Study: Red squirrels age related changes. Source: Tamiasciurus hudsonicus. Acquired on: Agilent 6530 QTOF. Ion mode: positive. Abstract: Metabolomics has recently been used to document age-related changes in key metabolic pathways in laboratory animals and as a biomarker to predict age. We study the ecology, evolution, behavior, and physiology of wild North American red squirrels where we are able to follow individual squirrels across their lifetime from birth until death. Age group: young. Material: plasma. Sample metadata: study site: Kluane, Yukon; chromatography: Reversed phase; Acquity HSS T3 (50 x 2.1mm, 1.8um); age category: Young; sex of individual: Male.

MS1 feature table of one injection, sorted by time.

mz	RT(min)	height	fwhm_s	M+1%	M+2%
811.544	22.89	2.8e3	7	-	-
615.425	22.89	2.8e3	5	-	-
834.555	22.89	2.7e3	6	-	-
331.263	22.90	1.2e4	3	29	-
168.614	22.90	8.4e3	5	32	-
421.310	22.90	4.6e3	4	-	-
563.400	22.90	4.4e3	8	-	-
461.328	22.90	3.0e3	7	-	-
617.452	22.92	2.9e3	3	-	-
323.255	22.92	2.9e3	4	-	-
186.982	22.93	1.5e4	4	-	-
935.452	22.93	3.3e3	2	-	-
437.778	22.93	3.2e3	2	62	-
419.315	22.94	1.3e4	4	31	-
57.071	22.94	4.9e3	3	-	-
71.086	22.94	3.3e3	6	-	-
712.455	22.95	7.1e3	3	-	-
768.489	22.95	3.6e3	5	-	-
483.348	22.95	3.2e3	5	-	-
823.579	22.95	2.9e3	6	-	-
627.454	22.95	2.7e3	2	-	-
657.430	22.95	2.6e3	3	-	-
578.411	22.96	1.8e4	4	39	20
858.581	22.96	1.8e4	6	-	-
549.381	22.96	1.3e4	2	45	-
701.547	22.96	1.3e4	6	57	-
367.219	22.96	1.2e4	5	-	-
838.559	22.96	1.2e4	4	47	-
614.439	22.96	1.1e4	4	-	-
854.553	22.96	1.1e4	5	54	-
850.531	22.96	1.1e4	4	54	105
870.576	22.96	1.1e4	4	52	-
561.386	22.96	9.2e3	3	36	-
625.447	22.96	8.6e3	5	-	-
497.351	22.96	7.8e3	4	32	-
407.316	22.96	7.2e3	3	-	-
868.557	22.96	6.9e3	4	55	-
613.437	22.96	6.6e3	3	-	-
780.550	22.96	6.5e3	5	52	59
305.243	22.96	6.4e3	5	-	-
339.282	22.96	6.4e3	3	-	-
860.568	22.96	5.9e3	6	-	-
682.633	22.96	5.8e3	3	-	-
816.567	22.96	5.5e3	3	58	-
548.379	22.96	5.5e3	3	-	-
909.717	22.96	5.4e3	9	66	-
691.492	22.96	5.3e3	4	-	-
735.560	22.96	5.3e3	10	-	-
507.370	22.96	5.2e3	4	-	-
714.469	22.96	5.2e3	6	-	-
607.453	22.96	5.1e3	4	51	-
560.385	22.96	5.0e3	4	-	-
874.562	22.96	4.8e3	4	60	-
743.560	22.96	4.5e3	11	-	-
848.581	22.96	4.4e3	6	72	-
671.574	22.96	4.4e3	5	46	69
435.339	22.96	4.4e3	2	-	-
491.368	22.96	4.3e3	5	-	-
786.575	22.96	4.0e3	7	-	-
624.402	22.96	3.8e3	3	-	-
690.475	22.96	3.7e3	4	-	-
629.442	22.96	3.7e3	7	-	-
480.346	22.96	3.6e3	5	-	-
682.434	22.96	3.6e3	6	-	-
804.541	22.96	3.6e3	4	61	-
886.564	22.96	3.4e3	4	-	-
842.553	22.96	3.2e3	5	64	-
385.216	22.96	3.1e3	7	-	-
746.496	22.96	3.1e3	6	-	-
589.438	22.96	3.0e3	4	-	-
888.579	22.96	3.0e3	6	68	85
618.453	22.96	3.0e3	7	-	-
531.263	22.96	3.0e3	9	-	-
887.583	22.96	2.8e3	4	-	-
459.338	22.96	2.8e3	5	-	-
481.347	22.96	2.8e3	9	-	-
346.260	22.96	2.7e3	5	-	-
203.053	22.96	2.7e3	21	-	-
861.560	22.96	2.7e3	4	-	-
540.392	22.96	2.6e3	3	-	-
864.566	22.96	2.6e3	10	-	-
912.571	22.96	2.6e3	7	-	-
806.557	22.97	1.5e4	3	46	-
542.324	22.97	1.5e4	3	-	-
467.207	22.97	1.4e4	4	23	-
719.559	22.97	1.4e4	12	58	28
856.567	22.97	1.2e4	3	53	-
808.573	22.97	9.8e3	3	50	-
615.450	22.97	8.5e3	4	41	-
368.208	22.97	8.3e3	5	-	-
519.343	22.97	8.3e3	2	-	-
451.241	22.97	8.0e3	3	42	-
471.362	22.97	7.9e3	3	-	-
383.309	22.97	7.8e3	4	-	-
410.214	22.97	7.8e3	4	-	-
267.268	22.97	7.2e3	3	-	-
931.705	22.97	7.2e3	17	65	-
927.726	22.97	7.1e3	10	59	-
923.701	22.97	6.8e3	6	68	-
559.413	22.97	6.6e3	2	-	-
832.570	22.97	6.5e3	4	52	-
265.252	22.97	6.4e3	3	-	-
896.563	22.97	6.2e3	4	62	58
432.195	22.97	5.7e3	6	42	-
894.553	22.97	5.3e3	6	-	-
909.730	22.97	5.1e3	12	-	-
617.472	22.97	5.0e3	4	-	-
796.518	22.97	5.0e3	5	-	-
894.685	22.97	4.6e3	5	75	-
759.553	22.97	4.3e3	5	-	-
846.570	22.97	4.3e3	3	53	-
705.543	22.97	4.2e3	10	-	-
668.446	22.97	4.2e3	6	58	-
521.363	22.97	3.9e3	7	-	-
167.070	22.97	3.8e3	11	-	-
565.517	22.97	3.8e3	2	-	-
441.324	22.97	3.7e3	5	-	-
892.559	22.97	3.7e3	4	-	-
633.471	22.97	3.6e3	3	-	-
744.538	22.97	3.6e3	4	64	-
907.708	22.97	3.6e3	9	-	-
886.554	22.97	3.4e3	5	-	-
862.573	22.97	3.4e3	7	-	-
824.552	22.97	3.3e3	5	-	-
929.697	22.97	3.2e3	4	-	-
787.590	22.97	3.2e3	8	-	-
951.723	22.97	3.1e3	20	-	-
877.559	22.97	3.1e3	6	-	-
866.554	22.97	3.1e3	4	-	-
841.569	22.97	3.0e3	6	-	-
475.344	22.97	3.0e3	4	-	-
947.665	22.97	2.9e3	2	-	-
517.372	22.97	2.9e3	7	-	-
826.532	22.97	2.9e3	10	-	-
473.354	22.97	2.8e3	6	-	-
632.462	22.97	2.8e3	3	-	-
717.543	22.97	2.8e3	10	-	-
683.438	22.97	2.7e3	5	-	-
688.487	22.97	2.7e3	4	-	-
693.465	22.97	2.6e3	3	-	-
925.684	22.97	2.6e3	3	-	-
446.180	22.97	2.6e3	4	-	-
790.559	22.98	1.7e4	3	-	-
451.339	22.98	1.5e4	2	27	-
736.460	22.98	1.3e4	3	-	-
878.561	22.98	1.0e4	4	57	81
337.183	22.98	8.6e3	5	26	-
393.300	22.98	8.0e3	7	-	-
384.206	22.98	7.6e3	6	-	-
337.267	22.98	7.0e3	5	-	-
515.388	22.98	5.8e3	3	46	-
427.337	22.98	5.6e3	2	-	-
646.456	22.98	4.4e3	4	-	-
738.470	22.98	4.3e3	6	-	-
511.361	22.98	3.9e3	8	-	-
758.543	22.98	3.5e3	5	-	-
323.227	22.98	2.9e3	4	-	-
881.749	22.98	2.8e3	17	-	-
928.562	22.98	2.7e3	4	-	-
882.572	22.98	5.5e3	6	72	73
182.966	22.99	5.8e3	8	-	-
726.471	22.99	5.3e3	4	-	-
295.680	22.99	4.4e3	4	-	-
181.622	22.99	3.9e3	6	-	-
349.273	23.00	6.7e3	4	-	-
436.805	23.00	5.4e3	4	-	-
371.224	23.00	3.3e3	3	-	-
315.229	23.01	1.0e4	3	-	-
389.200	23.01	4.7e3	6	-	-
565.405	23.02	5.2e3	6	49	-
166.101	23.02	3.6e3	3	-	-
600.404	23.03	5.4e3	3	-	-
185.111	23.03	2.9e3	9	-	-
716.485	23.03	2.7e3	4	-	-
213.639	23.03	2.7e3	6	-	-
489.356	23.04	6.1e3	3	-	-
143.029	23.04	3.7e3	4	-	-
694.451	23.04	3.5e3	2	-	-
670.454	23.04	3.4e3	5	-	-
309.212	23.05	1.1e4	3	-	-
350.239	23.05	7.9e3	2	-	-
672.434	23.05	4.0e3	4	64	-
619.297	23.05	3.7e3	4	-	-
625.438	23.05	3.5e3	4	-	-
647.943	23.05	3.1e3	3	74	-
606.398	23.06	8.5e3	3	67	-
584.884	23.06	7.7e3	3	-	-
628.411	23.06	7.5e3	4	59	-
451.375	23.06	6.2e3	2	-	-
650.426	23.06	5.0e3	3	51	-
313.273	23.06	4.6e3	4	-	-
414.756	23.06	4.4e3	5	-	-
603.915	23.06	4.2e3	3	-	-
604.424	23.06	3.8e3	4	-	-
625.930	23.06	3.6e3	3	-	-
626.439	23.06	3.4e3	5	-	-
175.622	23.06	3.2e3	3	-	-
562.371	23.07	1.0e4	3	58	-
353.244	23.07	8.7e3	3	-	-
358.309	23.07	6.2e3	3	25	-
